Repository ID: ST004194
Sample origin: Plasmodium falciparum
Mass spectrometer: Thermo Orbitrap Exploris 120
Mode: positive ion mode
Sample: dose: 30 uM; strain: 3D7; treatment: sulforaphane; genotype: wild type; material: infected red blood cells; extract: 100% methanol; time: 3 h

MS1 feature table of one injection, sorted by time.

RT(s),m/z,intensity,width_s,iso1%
340,144.982,2.1e6,11,-
340,123.055,5.3e5,13,-
340,414.260,3.6e5,23,-
341,74.096,7.3e5,86,-
341,115.040,2.4e5,24,-
342,813.547,1.1e6,71,-
342,179.035,3.7e5,15,-
342,340.761,2.6e5,13,-
342,116.033,2.3e5,26,-
343,193.134,2.4e5,59,-
344,365.207,5.9e5,58,-
344,810.529,5.5e5,63,-
344,90.746,4.9e5,53,-
344,837.547,4.9e5,67,-
344,199.180,4.2e5,81,-
344,84.846,2.9e5,28,-
344,790.680,2.4e5,44,-
345,233.915,6.8e5,31,-
345,854.575,6.5e5,69,-
345,241.155,3.4e5,53,-
345,180.031,2.3e6,47,-
345,179.039,1.6e6,50,-
345,238.144,2.2e5,36,-
346,384.221,2.8e5,18,-
347,257.150,6.0e5,62,-
348,762.530,1.1e6,62,-
348,537.166,6.0e5,67,-
349,90.410,1.7e6,48,-
349,400.244,1.3e6,69,-
349,88.076,8.8e5,96,-
349,340.259,8.1e5,11,-
349,313.176,3.8e5,34,-
349,790.681,3.2e5,11,-
349,818.663,2.4e5,15,-
349,90.055,2.3e5,25,-
350,144.982,2.0e6,20,-
350,171.149,6.8e5,116,-
350,80.037,3.9e5,104,-
350,476.329,2.7e5,10,-
351,788.545,2.4e6,76,-
351,791.563,2.3e6,77,24
351,90.746,5.4e5,7,-
351,815.564,3.4e5,80,-
351,811.531,3.1e5,40,-
352,786.529,5.8e5,52,-
352,401.248,3.0e5,57,-
352,776.543,2.6e5,45,-
355,789.548,1.2e6,68,-
355,706.593,6.5e5,36,-
357,745.623,2.9e5,20,-
358,763.532,5.3e5,43,-
358,248.165,2.6e5,10,-
359,627.433,8.7e5,54,-
361,787.531,3.0e5,43,-
362,829.716,8.2e5,22,-
362,803.691,4.2e5,17,-
362,628.437,3.3e5,44,-
362,809.654,3.3e5,17,-
362,703.616,2.6e5,9,-
362,520.333,2.4e5,22,-
362,703.543,2.3e5,5,-
363,215.175,8.9e5,38,-
363,344.228,3.9e5,12,-
364,827.699,8.3e5,56,64
364,90.746,7.2e5,13,-
364,773.654,5.6e5,31,-
364,162.149,2.4e5,5,-
364,283.175,2.3e5,23,-
365,759.638,2.3e6,35,-
365,90.410,2.3e6,19,-
365,733.623,1.9e6,36,-
365,729.591,1.5e6,25,-
365,90.634,1.4e6,56,-
365,690.563,1.4e6,15,25
365,717.591,1.3e6,16,47
365,90.522,1.2e6,37,-
365,78.287,1.0e6,19,-
365,839.701,9.9e5,107,-
365,818.708,9.7e5,44,-
365,87.519,6.3e5,28,-
365,619.479,4.7e5,19,-
365,114.091,4.3e5,46,-
365,830.720,4.3e5,25,-
365,703.535,3.8e5,12,-
365,758.626,3.2e5,6,-
365,81.290,3.0e5,22,-
365,761.552,2.8e5,20,-
365,75.502,1.9e6,4,-
365,799.669,1.4e6,60,54
365,403.271,2.3e5,30,-
366,207.124,9.0e5,45,-
366,831.695,6.2e5,12,-
366,174.128,4.4e5,18,-
366,476.307,3.2e5,21,-
367,78.176,2.3e6,24,-
367,428.373,2.2e6,10,35
367,802.688,1.3e6,35,-
367,702.563,1.3e6,19,-
367,734.625,9.1e5,32,-
367,757.622,7.5e5,22,-
367,706.594,7.2e5,11,-
367,612.182,6.7e5,59,-
367,243.170,6.6e5,8,-
367,393.311,6.2e5,46,-
367,730.594,5.9e5,23,-
367,74.060,5.1e5,49,-
367,225.196,4.5e5,9,-
367,165.113,4.5e5,8,-
367,247.057,4.4e5,14,-
367,312.217,4.3e5,6,-
367,661.528,4.1e5,3,-
367,432.280,3.8e5,19,-
367,87.631,2.6e5,25,-
368,441.344,1.4e6,8,-
368,239.149,1.3e6,14,-
368,424.342,7.1e5,5,-
368,719.570,5.0e5,6,-
368,862.624,4.9e5,7,-
369,195.123,2.1e6,8,-
369,202.217,1.1e6,8,-
369,230.248,9.5e5,6,-
370,654.215,1.7e6,5,-
370,671.724,1.6e6,5,-
370,654.316,1.6e6,6,-
370,654.114,1.5e6,5,-
370,702.544,1.4e6,8,-
370,113.336,5.6e5,5,-
370,538.385,5.1e5,5,-
371,480.309,2.2e6,5,-
371,491.300,1.5e6,4,-
371,649.711,1.3e6,5,-
371,113.337,1.2e6,4,-
371,435.332,1.2e6,5,-
371,649.511,9.3e5,10,-
371,670.981,8.2e5,5,-
371,671.624,8.1e5,7,-
371,662.918,8.0e5,8,-
371,684.730,7.8e5,6,-
371,508.377,7.5e5,7,-
371,494.360,7.5e5,8,-
371,773.930,7.4e5,5,-
371,632.200,6.9e5,10,-
371,645.408,6.9e5,7,-
371,705.111,6.4e5,8,-
371,442.327,6.3e5,4,-
371,734.461,5.9e5,5,-
371,725.011,5.7e5,7,-
371,516.401,4.5e5,7,-
372,636.402,2.4e6,5,-
372,209.165,2.3e6,5,-
372,466.329,2.3e6,5,29
372,480.344,2.2e6,7,-
372,482.360,1.8e6,5,-
372,77.394,1.7e6,5,-
372,566.429,1.6e6,5,-
372,632.401,1.5e6,5,-
372,228.173,1.5e6,5,-
372,343.296,1.4e6,7,-
372,717.467,1.4e6,5,-
372,239.139,1.3e6,6,-
372,758.225,1.2e6,5,-
372,435.334,1.2e6,6,-
372,680.830,1.2e6,8,-
372,680.012,1.2e6,6,-
372,680.629,1.1e6,5,-
372,510.393,1.0e6,7,-
372,648.230,9.9e5,5,-
372,640.905,9.5e5,7,-
372,369.238,9.0e5,5,-
372,368.425,7.9e5,6,-
372,744.357,7.9e5,6,-
372,658.616,7.8e5,7,-
372,169.879,7.5e5,5,-
372,656.414,6.9e5,8,-
372,242.284,6.4e5,6,-
372,542.428,6.2e5,6,-
373,469.339,2.0e6,7,25
373,203.086,1.9e6,5,-
373,485.334,1.7e6,3,-
373,226.180,1.5e6,5,-
373,695.507,1.4e6,5,-
373,247.167,1.3e6,4,-
373,597.433,1.3e6,3,-
373,356.327,8.6e5,10,-
373,100.112,8.2e5,16,-
373,125.071,7.8e5,4,-
373,676.429,7.5e5,5,-
373,670.867,5.9e5,8,-
374,442.266,2.3e6,4,-
374,302.305,1.9e6,6,-
374,412.797,1.8e6,4,39
374,430.390,1.7e6,5,29
374,97.040,1.7e6,3,-
374,246.170,1.4e6,3,-
374,609.818,1.3e6,4,48
374,178.144,1.2e6,5,-
374,710.555,1.2e6,8,-
374,582.495,1.2e6,6,-
374,229.155,1.0e6,12,-
374,503.299,9.4e5,3,-
374,263.096,8.7e5,4,-
374,459.271,7.8e5,4,-
374,170.117,7.2e5,5,-
374,284.331,6.4e5,6,-
374,400.379,5.7e5,4,-
374,382.272,5.2e5,3,-
374,380.174,5.1e5,4,-
375,304.300,2.4e6,20,-
375,402.358,2.0e6,10,-
375,615.180,1.8e6,8,33
375,811.849,5.9e5,3,-
375,331.253,5.5e5,5,-
375,314.342,4.3e5,15,-
375,307.212,3.6e5,10,-
376,147.076,9.5e5,6,-
376,842.719,8.3e5,29,-
376,148.097,6.2e5,5,-
376,139.050,5.0e5,7,-
376,770.569,4.1e5,30,-
376,840.704,3.0e5,18,-
376,271.075,1.1e6,10,-
376,714.508,4.2e5,20,-
377,720.555,1.3e6,26,46
377,809.589,9.9e5,30,-
377,81.619,7.8e5,35,-
377,843.732,7.4e5,42,56
377,252.109,7.3e5,8,-
377,776.610,6.6e5,19,-
377,733.623,6.6e5,15,-
377,90.522,5.7e5,20,-
377,836.616,5.6e5,46,45
377,757.558,4.9e5,44,-
377,827.699,4.9e5,30,-
377,746.605,4.4e5,20,-
377,800.673,4.0e5,20,-
377,836.544,4.0e5,26,-
377,87.401,3.7e5,44,-
377,90.746,3.5e5,28,-
377,704.524,3.3e5,34,-
377,84.286,3.3e5,41,-
377,814.634,3.2e5,21,-
377,314.280,3.0e5,33,-
377,748.621,3.0e5,45,47
377,422.184,2.7e5,9,-
377,84.733,2.7e5,31,-
377,87.519,2.6e5,18,-
377,765.610,2.3e5,34,-
377,340.775,2.3e5,13,-
377,82.953,2.3e5,33,-
378,162.149,2.0e6,14,-
378,124.039,1.1e6,7,-
378,806.570,4.0e5,49,-
378,187.126,2.8e5,6,-
378,81.731,2.7e5,32,-
378,745.593,2.3e5,47,-
379,791.629,8.0e5,30,24
379,680.629,2.5e5,5,-
379,817.652,2.2e5,38,-
380,259.202,6.9e5,24,-
380,737.579,3.5e5,34,-
380,803.636,2.3e5,32,-
381,189.123,1.2e6,22,-
381,400.244,8.1e5,85,-
381,811.604,7.8e5,47,-
381,90.634,7.8e5,4,-
381,749.590,7.2e5,28,-
381,740.522,6.4e5,45,-
381,813.621,4.6e5,24,-
381,256.300,4.0e5,20,-
381,382.180,3.6e5,11,-
381,84.734,3.0e5,27,-
381,313.176,2.7e5,64,-
381,454.368,2.6e5,9,-
381,880.591,2.6e5,52,-
381,689.334,2.5e5,6,-
381,302.565,2.5e5,5,-
381,840.575,2.4e5,31,-
381,772.622,2.4e5,5,-
382,744.589,5.6e5,28,-
382,780.554,5.3e5,38,-
382,760.540,4.8e5,26,-
382,773.589,4.5e5,16,-
382,134.081,3.9e5,10,-
382,794.569,3.8e5,32,-
382,690.507,2.9e5,29,-
382,577.519,2.3e5,21,-
383,87.736,6.8e5,38,-
383,829.716,6.0e5,26,-
383,717.526,4.6e5,32,-
383,667.322,3.4e5,5,-
383,369.352,2.7e5,41,-
383,839.564,2.7e5,32,-
383,803.691,2.5e5,21,-
384,807.573,2.7e5,26,-
384,212.101,2.6e5,12,-
384,874.786,2.4e5,36,-
384,668.422,2.2e5,8,-
385,767.542,3.5e5,32,-
385,340.277,2.7e5,6,-
385,679.562,2.7e5,25,-
385,663.020,2.5e5,5,-
386,117.139,1.3e6,77,-
386,707.543,4.4e5,43,-
386,365.207,3.9e5,56,-
386,730.574,3.8e5,24,-
386,636.556,3.4e5,63,-
386,676.027,3.0e5,6,-
386,781.557,2.9e5,19,-
386,152.071,8.3e5,9,-
386,638.573,5.6e5,58,46
386,671.825,4.6e5,7,-
387,176.128,6.9e5,20,-
387,300.278,4.9e5,50,41
388,269.161,1.6e6,17,15
388,471.354,8.9e5,50,29
388,340.273,5.1e5,29,-
388,453.317,4.2e5,14,-
388,227.183,3.8e5,82,-
388,679.462,3.6e5,21,-
388,213.095,2.7e5,13,-
388,680.554,2.5e5,17,-
388,777.619,2.4e5,22,-
389,168.065,5.3e5,14,-
389,769.557,3.4e5,52,-
389,795.574,2.6e5,11,-
389,837.547,2.5e5,21,-
389,116.071,2.2e5,17,-
390,741.526,3.5e5,32,-
390,184.144,2.6e5,88,-
390,532.260,2.4e5,15,-
391,484.745,1.0e6,14,50
391,310.140,9.5e5,19,-
393,531.256,1.1e6,14,-
393,90.634,5.6e5,4,-
393,147.113,3.7e5,34,-
393,389.812,2.3e5,30,-
393,667.221,2.3e5,9,-
394,400.198,2.9e5,19,-
395,145.097,4.3e5,70,-
396,331.254,3.1e5,8,-
397,232.154,1.0e6,14,-
397,90.634,5.3e5,4,-
397,679.481,3.4e5,9,-
397,194.067,3.1e5,11,-
397,676.026,3.4e5,17,-
397,453.376,3.0e5,17,-
398,172.116,3.9e5,79,-
399,263.139,9.0e5,16,-
399,179.035,2.8e5,88,-
399,212.088,2.8e5,27,-
399,433.248,2.4e5,17,-
399,680.630,2.4e5,7,-
400,440.251,4.7e5,23,-
401,87.625,9.6e5,14,-
401,146.980,9.5e5,98,-
401,865.184,2.9e5,11,-
402,383.218,8.2e5,78,-
402,698.255,4.0e5,16,-
402,248.141,3.5e5,11,-
402,763.373,2.5e5,16,-
403,81.045,1.9e6,108,-
403,403.198,1.1e6,20,-
403,219.134,7.5e5,35,-
403,257.150,4.2e5,32,-
403,763.532,2.3e5,19,-
404,132.102,6.8e5,23,-
404,285.241,2.5e5,19,-
404,244.191,2.3e5,53,-
405,134.081,2.7e5,14,-
406,213.095,3.1e5,14,-
406,258.279,3.1e5,30,-
407,259.165,3.3e5,61,-
407,307.212,2.5e5,5,-
407,340.274,4.1e5,15,-
407,111.055,2.4e5,9,-
407,634.541,2.3e5,57,-
408,453.316,3.5e5,12,-
408,213.094,2.5e5,5,-
408,435.333,2.4e5,16,-
409,114.091,3.9e5,56,-
409,485.272,3.9e5,16,-
409,471.292,2.6e5,17,-
411,276.196,1.3e6,92,-
411,536.132,1.2e6,16,23
411,220.118,6.8e5,16,-
411,547.139,4.4e5,12,-
411,232.118,2.8e5,16,-
412,387.188,5.5e5,21,-
412,340.246,4.8e5,27,-
412,212.088,3.6e5,16,-
412,679.561,2.8e5,27,-
412,342.265,2.3e5,15,-
413,133.133,6.1e5,123,-
413,247.111,2.6e5,22,-
414,106.086,4.1e5,68,-
414,227.169,2.7e5,41,-
415,74.060,3.2e5,94,-
416,971.674,4.0e5,55,-
416,198.149,2.5e5,97,-
417,268.104,8.5e5,13,-
